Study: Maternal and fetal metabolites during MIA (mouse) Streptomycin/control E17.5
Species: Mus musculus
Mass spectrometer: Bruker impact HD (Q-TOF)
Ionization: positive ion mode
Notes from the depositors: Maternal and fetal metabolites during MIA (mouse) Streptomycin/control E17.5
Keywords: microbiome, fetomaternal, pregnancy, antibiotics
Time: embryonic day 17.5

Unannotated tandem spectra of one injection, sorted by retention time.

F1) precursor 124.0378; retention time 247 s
strong (>30%): 124.038
medium (5-30%): 84.953 102.975

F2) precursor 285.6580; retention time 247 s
strong (>30%): 104.104 158.036 162.946 165.005 167.044 184.046 184.074 200.033 201.934 226.014 246.987 267.812 276.818 276.872 277.146 277.167 283.104
medium (5-30%): 112.982 198.973 215.004 219.869 267.706

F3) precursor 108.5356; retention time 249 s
strong (>30%): 87.002 95.012 96.010 99.016

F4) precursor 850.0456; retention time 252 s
strong (>30%): 808.000
medium (5-30%): 104.104 159.074 171.078 195.090 245.937 264.930 302.143 326.030 431.954 477.017 543.952 548.757 641.092 655.973 675.980 685.407 751.910 780.417 807.923 809.002 850.053

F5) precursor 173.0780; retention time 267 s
strong (>30%): 173.077
medium (5-30%): 92.903 99.077 102.967 131.002 131.925 132.003 140.031 147.079 149.941 150.013 167.954 169.991

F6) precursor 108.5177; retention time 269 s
strong (>30%): 98.513
medium (5-30%): 78.001 87.003 96.005 106.518
weak (<5%): 97.512

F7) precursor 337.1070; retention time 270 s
strong (>30%): 337.103
medium (5-30%): 82.940 95.081 139.039 146.994 188.121 213.071 225.045 237.990 238.930 239.994 252.946 276.871 279.086 284.875 295.199 300.904 302.014 312.091 313.967 314.199 335.306

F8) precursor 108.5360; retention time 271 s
strong (>30%): 86.006 86.025 87.005 95.009 96.009 105.024

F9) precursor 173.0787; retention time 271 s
strong (>30%): 150.017 173.077
medium (5-30%): 88.014 132.005 141.959 148.972 149.939 150.043 151.937 156.038 167.971 168.023 168.978 170.112
weak (<5%): 150.948

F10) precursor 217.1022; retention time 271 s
strong (>30%): 217.104
medium (5-30%): 128.987 133.909 133.932 135.929 149.011 163.965 165.944 169.927 174.953 174.996 176.937 176.956 182.943 183.018 191.975 192.975 193.964 194.957 208.998 211.010 214.092

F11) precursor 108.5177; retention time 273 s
strong (>30%): 87.005 96.008 99.947 107.013
medium (5-30%): 98.014

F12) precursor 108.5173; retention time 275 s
strong (>30%): 86.002 87.007 88.949 90.907 98.011 105.013
